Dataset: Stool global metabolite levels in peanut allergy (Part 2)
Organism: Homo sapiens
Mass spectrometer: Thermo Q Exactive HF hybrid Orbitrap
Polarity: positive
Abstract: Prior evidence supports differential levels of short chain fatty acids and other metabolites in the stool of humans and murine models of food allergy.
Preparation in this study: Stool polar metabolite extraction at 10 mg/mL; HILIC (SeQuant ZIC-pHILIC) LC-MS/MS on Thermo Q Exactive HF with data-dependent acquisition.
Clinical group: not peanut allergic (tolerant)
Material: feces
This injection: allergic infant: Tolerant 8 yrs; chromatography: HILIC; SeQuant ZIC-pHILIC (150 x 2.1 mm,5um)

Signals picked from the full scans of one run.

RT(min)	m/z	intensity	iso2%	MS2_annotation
4.11	100.0941	1.2e6	-
4.15	199.1441	1.7e7	-	C10H19N2O2+
4.17	100.0762	3.1e8	-
4.17	229.1552	9.1e5	-
4.17	325.1755	8.9e5	-
4.21	100.0943	2.0e6	-
4.23	100.0577	1.5e6	-
4.27	181.0721	1.1e7	-
4.27	100.0585	1.3e6	-
4.35	164.0934	1.6e6	-
4.37	96.0450	3.2e6	-
4.37	226.0925	1.3e6	-
4.52	131.0818	1.6e7	-
4.52	192.0691	4.9e6	-
4.52	159.1131	2.8e6	-	C7H15N2O2+
4.52	88.0764	1.7e6	-
4.52	118.0867	1.0e6	-
4.54	89.0716	5.8e6	-
4.54	190.0501	5.4e6	-
4.65	203.1393	8.4e6	-	C9H19N2O3+
4.65	144.9824	4.6e6	33
4.67	210.1129	9.0e5	-
4.77	200.0920	6.4e6	-
4.77	235.1193	3.0e6	-	C11H15N4O2+
4.77	225.1236	8.6e5	-
4.82	97.0402	1.3e6	-
4.84	173.0789	1.4e6	-
4.84	232.1548	1.3e6	-	C11H22NO4+
4.88	160.0970	9.2e6	-
4.88	172.0971	2.3e6	-
4.88	154.0978	2.2e6	-
4.90	168.1232	1.9e7	-
4.90	151.0967	1.3e7	-	C6H15O4+
4.94	133.0862	2.3e6	-
5.00	127.0505	1.3e7	-
5.00	69.0455	2.6e6	-
5.00	452.1778	9.8e5	-	C18H30NO12+
5.02	123.0478	3.6e6	-
5.18	102.0919	4.5e6	-
5.18	229.1550	3.0e6	-
5.18	204.1234	1.9e6	-
5.18	233.1499	1.0e6	-
5.20	116.0710	4.3e6	-
5.23	452.1776	1.3e6	-	C18H30NO12+
5.23	97.0290	1.0e6	-
5.28	202.1803	1.2e7	-
5.28	231.0841	8.3e6	-
5.28	150.0778	1.8e6	-
5.28	155.0706	1.5e6	-
5.30	226.1286	3.8e7	-
5.30	173.0810	1.1e7	-
5.30	191.0917	4.6e6	-
5.30	208.1183	3.0e6	-	C8H18NO5+
5.37	186.0764	5.5e6	-
5.37	174.1492	1.5e6	-
5.37	230.1020	9.2e5	-
5.39	196.0972	9.3e5	-	C10H14NO3+
5.42	142.0867	1.7e6	-	C7H12NO2+
5.42	230.1028	1.0e6	-
5.48	124.0396	9.7e7	-
5.50	298.1287	3.0e6	-	C14H20NO6+
5.50	128.0710	1.5e6	-	C6H10NO2+
5.53	168.0658	3.3e6	-
5.53	452.1756	2.3e6	3	C18H30NO12+
5.56	240.0870	2.5e6	-	C11H14NO5+
5.58	158.0814	4.8e6	-
5.61	192.0658	1.5e7	-
5.61	187.1081	3.4e6	-
5.61	146.0604	1.7e6	-
5.65	113.0714	4.7e6	-
5.65	133.0974	4.4e6	-
5.65	186.1241	2.1e6	-
5.65	248.1496	1.4e6	-	C11H22NO5+
5.65	185.0925	1.3e6	-
5.67	276.1079	7.0e6	-
5.72	169.0612	9.7e5	-
5.77	88.0764	4.3e6	-
5.77	227.1029	2.0e6	-	PyroGlu-Pro, C10H14N2O4 [M+H]+
5.77	246.1331	1.1e6	-	C11H20NO5+
5.77	178.1077	1.0e6	-
5.79	181.1073	1.9e6	-	C7H17O5+
5.79	156.0852	1.2e6	-
5.82	113.0350	8.5e6	-
5.88	155.0816	2.6e7	-
5.88	170.0814	5.1e6	-	C8H12NO3+
5.88	89.1080	9.6e5	-
5.90	80.0502	4.3e7	-
5.90	212.0954	4.8e6	-	C7H18NO4S+
5.90	114.0918	1.1e6	-
5.90	135.1019	9.8e5	-
5.93	116.0710	6.8e7	-
5.93	264.1443	4.3e7	-
5.93	114.0554	2.3e6	-
5.93	167.0566	1.4e6	-
5.93	188.0380	1.2e6	-
5.95	134.0814	1.2e7	-
5.95	228.0868	1.3e6	-
5.97	189.1236	3.9e6	-
5.97	246.1339	1.7e6	-	C11H20NO5+
5.99	265.1478	2.8e6	-
6.02	160.0970	2.5e7	-
6.02	188.0920	4.9e6	-
6.06	154.0500	1.2e7	-
6.09	100.0762	1.3e7	-
6.11	203.1030	9.1e5	-
6.13	229.1189	8.8e5	-	C10H17N2O4+
6.15	229.1184	1.2e6	-	C10H17N2O4+
6.18	187.0827	3.8e7	-
6.18	186.0764	9.9e6	-
6.18	190.1076	5.4e6	-
6.18	204.0870	5.0e6	-	C8H14NO5+
6.18	172.0971	3.8e6	-
6.18	144.0770	2.8e6	-
6.18	209.0648	2.7e6	-
6.18	115.0507	1.6e6	-
6.20	160.1334	1.1e7	-
6.29	167.0453	7.9e7	-
6.29	184.0721	2.2e6	-
6.29	189.0274	1.1e6	-
6.31	220.1182	3.6e7	-
6.31	174.0763	2.0e7	-
6.31	144.0659	2.7e6	13
6.31	180.1022	1.7e6	-	C10H14NO2+
6.34	242.1012	1.1e6	-
6.39	204.1235	2.6e6	-
6.39	200.0921	1.3e6	-
6.39	219.1343	1.2e6	-
6.41	136.0620	2.1e7	-
6.41	271.1285	2.0e6	-	C12H19N2O5+
6.41	231.1133	1.5e6	-	C13H15N2O2+
6.41	215.1393	9.6e5	-
6.46	271.1293	1.9e6	-	C12H19N2O5+
6.48	212.1030	1.6e7	-
6.48	226.1288	2.8e6	-	C8H20NO6+
6.48	176.1285	1.6e6	-
6.48	231.0845	1.4e6	-
6.51	137.0461	2.0e6	-
6.56	148.0970	8.9e6	-
6.58	132.0660	1.8e6	-	C5H10NO3+
6.58	131.0707	1.2e6	-
6.61	211.1179	1.6e7	-
6.61	215.1030	1.2e7	-
6.61	233.0999	5.5e6	-
6.61	282.1007	2.9e6	3	C10H20NO6S+
6.61	234.1339	1.8e6	-
6.61	174.1127	1.8e6	-
6.61	154.0867	1.3e6	-	C8H12NO2+
6.61	231.1344	8.7e5	-
6.63	171.0766	7.1e7	1
6.63	166.0728	4.9e7	-
6.63	228.1445	5.4e6	-
6.63	197.0925	2.6e6	-	C9H13N2O3+
6.63	240.0870	2.3e6	-
6.63	74.0608	2.2e6	-
6.63	168.0658	1.4e6	-
6.68	110.0605	6.0e6	-	C6H8NO+
6.68	282.1013	1.2e6	-
6.76	146.0814	9.9e6	-
6.76	206.1027	4.3e6	-
6.76	158.0816	1.7e6	-	C7H12NO3+
6.76	330.1748	1.7e6	-
6.76	171.1129	1.0e6	-
6.76	232.1174	9.1e5	-	C10H18NO5+
6.79	146.1179	1.5e6	-
6.82	176.0920	3.1e6	-
6.82	330.1768	1.7e6	-
6.84	208.0641	5.1e6	3
6.84	141.0662	3.5e6	-
6.84	294.1554	2.0e6	-
6.84	335.1308	1.7e6	10
6.84	98.0970	1.4e6	-
6.87	232.1179	2.1e6	-	C10H18NO5+
6.87	99.0447	1.5e6	-
6.87	188.0743	1.4e6	-
6.87	166.1237	9.9e5	-
6.90	144.1020	7.6e7	-
6.90	162.0765	1.5e6	-
6.92	166.0489	1.8e6	-
6.92	294.1534	1.7e6	6
6.92	143.0707	9.6e5	-
6.95	166.1246	2.3e6	-
6.98	256.1390	7.7e6	-	C9H22NO7+
6.98	117.0551	1.9e6	-	C5H9O3+
6.98	261.0948	1.5e6	-	C9H18NaO7+
6.98	217.1183	1.0e6	-
7.00	115.0869	2.4e7	-
7.00	285.1445	8.7e6	-	C13H21N2O5+
7.00	251.1310	1.3e6	-
7.00	483.2027	1.1e6	-
7.00	131.0494	9.7e5	-
7.03	166.0864	6.4e8	-
7.03	120.0811	1.0e8	-
7.03	176.1136	1.5e7	-
7.03	134.0815	2.2e6	-
7.03	624.2842	1.4e6	-
7.03	227.1028	1.1e6	-
7.03	156.0659	1.0e6	-
7.03	149.0600	9.2e5	-
7.03	107.0497	8.9e5	-
7.06	250.1286	3.4e7	-
7.06	164.0743	5.2e6	-
7.06	103.0547	4.8e6	-
7.06	166.0476	3.0e6	-
7.06	404.1898	2.0e6	-
7.06	303.1290	1.0e6	-
7.06	118.0656	9.2e5	-
7.06	483.2070	9.0e5	-
7.08	481.1911	1.4e6	-
7.11	166.1264	1.2e6	-
7.14	302.1247	1.8e7	-
7.14	190.1077	2.9e6	-	C8H16NO4+
7.14	262.1638	1.3e6	-	C12H24NO5+
7.14	217.1189	1.0e6	-
7.16	232.1184	1.5e6	-	C10H18NO5+
7.16	481.1876	1.4e6	-
7.16	137.0743	8.7e5	-
7.19	137.0459	1.8e8	-
7.19	174.0763	1.5e7	-
7.19	159.0280	4.3e6	-
7.19	262.1657	1.1e6	-	C12H24NO5+
7.19	166.0490	9.3e5	-
7.22	138.0432	1.5e6	-
7.22	154.0727	1.1e6	-
7.29	167.0374	3.3e7	3
7.31	212.0954	5.2e6	-	C7H18NO4S+
7.31	227.1396	1.2e6	-	C11H19N2O3+
7.34	143.0706	1.6e6	-
7.34	147.0656	1.1e6	-	C6H11O4+
7.37	476.2336	3.6e6	-
7.37	138.0304	9.3e5	-
7.39	158.0816	2.5e6	-
7.39	139.0228	1.1e6	-
7.42	119.0165	4.2e6	-
7.42	176.0920	3.8e6	-
7.42	188.0920	2.2e6	-
7.42	217.1550	1.4e6	-	C10H21N2O3+
7.42	268.1410	1.4e6	-
7.42	132.0746	1.2e6	-
7.42	182.0678	8.6e5	-
7.44	137.0270	3.9e7	-
7.44	152.0709	1.4e6	-
7.44	268.1392	1.3e6	-
7.50	186.0767	3.4e6	-
7.50	268.1220	2.3e6	9
7.50	206.1027	2.1e6	-
7.52	140.0708	7.3e6	-	C7H10NO2+
7.52	268.1205	1.9e6	10
7.52	132.0759	1.2e6	-
7.54	132.1303	3.8e6	-
7.57	200.1032	2.5e6	-	C8H14N3O3+
7.57	590.3019	2.2e6	7
7.60	186.0874	3.0e7	-
7.60	198.0875	8.5e6	-
7.60	276.1084	4.6e6	-
7.60	168.0658	2.5e6	-
7.60	173.1288	1.8e6	-
7.63	294.1182	3.5e7	1
7.63	146.0814	5.6e6	-	C6H12NO3+
7.63	132.0741	4.1e6	-
7.63	132.1292	3.9e6	-
7.63	128.0709	3.5e6	-
7.63	425.2119	3.1e6	2
7.63	277.1769	1.5e6	-
7.63	316.0990	1.5e6	-	N-Acetylmuramic Acid, C11H19NO8 [M+Na]+
7.63	295.1208	1.4e6	-
7.63	134.1086	1.4e6	-
7.63	187.0908	1.0e6	-
7.65	276.1072	3.7e6	-
7.68	132.1296	4.4e6	-
7.68	132.0747	4.2e6	-
7.68	277.1746	1.3e6	-
7.68	200.1035	1.1e6	-
7.71	370.2085	2.1e6	7
7.71	316.1017	1.3e6	-	N-Acetylmuramic Acid, C11H19NO8 [M+Na]+
7.74	132.1301	3.5e6	-
7.74	370.2058	1.7e6	8
7.74	169.0977	1.1e6	-
7.74	160.0972	1.0e6	-
7.74	291.1902	9.6e5	-
7.74	129.0550	9.1e5	-
7.77	130.0503	9.1e6	-
7.77	226.1076	2.2e6	-	C11H16NO4+
7.77	150.0777	9.1e5	-
7.77	227.1398	9.1e5	-
7.80	141.0659	1.5e8	-
7.80	123.0556	1.0e7	-
7.80	261.0954	1.7e6	-
7.80	256.1397	1.3e6	-	C9H22NO7+
7.80	162.0554	1.2e6	-
7.82	208.0607	1.8e7	-	C10H10NO4+
7.82	162.0764	3.9e6	4
7.82	212.1137	8.9e5	-
7.85	226.1083	1.4e6	-	C11H16NO4+
7.85	339.1566	1.4e6	-
7.88	132.0757	2.0e6	-
7.88	84.0815	1.5e6	-
7.88	339.1537	1.2e6	-
7.90	130.0866	8.4e7	1
7.92	132.0749	4.5e6	-
7.92	173.0925	4.1e6	12
7.94	69.0707	2.1e6	-
7.94	175.1082	1.8e6	-	C7H15N2O3+
7.94	159.0769	1.2e6	-
7.97	132.1295	4.5e6	-
7.97	132.0737	2.1e6	-
7.97	112.0510	9.7e5	-
8.00	280.1401	1.1e6	-	C11H22NO7+
8.02	86.0971	1.2e8	-
8.02	187.1080	3.2e6	-	C8H15N2O3+
8.02	69.0707	2.4e6	-
8.02	189.0876	1.1e6	-
8.04	132.1021	9.1e8	-
8.04	139.1192	1.3e7	-
8.04	133.0995	2.0e6	-
8.04	280.1378	1.0e6	-	C11H22NO7+
8.04	231.1713	9.0e5	-
8.08	92.1108	9.0e5	-
8.11	170.0811	9.0e5	-
8.13	118.0632	2.3e6	-
8.15	118.1095	2.7e6	-
8.15	150.0913	1.3e6	-
8.18	150.0249	1.8e6	-
8.21	139.0503	1.8e8	-	Urocanic acid, C6H6N2O2 [M+H]+
8.21	118.0633	3.3e6	-
8.23	118.0867	5.7e8	-
8.23	182.0815	6.9e6	-
8.23	206.1005	2.0e6	-
8.23	150.0258	1.9e6	-
8.27	150.0585	3.9e8	4	Methionine, C5H11NO2S [M+H]+
8.27	72.0816	5.0e6	-
8.27	118.1102	3.1e6	-
8.27	118.0626	1.6e6	-
8.27	151.0581	1.5e6	-
8.27	139.0798	9.1e5	-
8.29	88.0764	4.4e7	-
8.29	133.0320	3.0e7	2
8.29	161.0923	1.7e7	-
8.29	156.0723	1.2e7	-
8.29	104.0534	7.1e6	3
8.29	273.1436	4.6e6	-	C12H21N2O5+
8.29	118.1097	3.0e6	-
8.29	114.0554	1.9e6	-
8.29	121.0398	8.7e5	-
8.31	205.0973	5.9e7	-
8.31	188.0709	8.3e6	-
8.31	289.1396	4.6e6	-	C12H21N2O6+
8.31	100.0763	2.7e6	-
8.31	118.0639	1.9e6	-
8.31	144.1023	1.0e6	-
8.34	170.0816	2.3e6	-	C8H12NO3+
8.40	144.6180	3.6e6	-
8.40	168.0660	2.0e6	-
8.40	184.0610	1.1e6	-	C8H10NO4+
8.43	157.0610	1.7e7	-
8.43	239.1400	9.6e5	-
8.47	138.0552	1.4e7	-
8.47	230.1138	1.2e7	-
8.47	203.1396	3.7e6	-
8.47	129.1027	3.5e6	-
8.47	89.1080	1.8e6	-
8.50	260.1501	1.0e6	7	C12H22NO5+
8.50	260.1484	9.9e5	8	C12H22NO5+
8.54	154.0501	1.7e7	-
8.54	222.0975	1.3e7	1	C8H16NO6+
8.54	218.1027	4.8e6	-	C9H16NO5+
8.54	186.0766	1.0e6	-
8.57	204.0871	1.1e7	-
8.57	187.1082	2.1e6	-
8.57	173.0426	1.9e6	-
8.57	244.0799	1.0e6	-
8.57	162.0767	8.7e5	-
8.59	114.0919	9.0e5	-
8.61	153.0410	4.8e6	-
8.61	277.1762	3.9e6	-	C12H25N2O5+
8.66	212.0949	1.3e7	-
8.66	216.0983	4.2e6	-
8.73	162.1127	1.6e7	-
8.73	200.1034	4.0e6	-
8.73	204.1348	2.8e6	12
8.77	127.0506	2.3e7	-
8.77	212.0943	1.5e7	-
8.79	148.0971	4.0e6	-
8.79	203.1031	2.9e6	-
8.79	174.0766	1.9e6	-
8.79	160.0973	1.6e6	-
8.82	176.0921	7.4e6	1
8.82	206.1027	2.3e6	-	C8H16NO5+
8.82	173.0926	1.3e6	-
8.82	177.0875	1.2e6	-
8.84	184.0609	3.7e6	-
8.84	152.0572	1.5e6	-
8.84	135.1020	1.4e6	-
8.84	174.1131	1.1e6	-
8.87	188.0921	4.7e6	-	C8H14NO4+
8.89	104.0712	5.0e6	-
8.91	164.0922	3.3e6	-
8.91	230.1027	3.2e6	-
8.93	245.1611	1.2e7	-
8.93	130.0595	1.3e6	-
8.93	118.0633	8.7e5	-
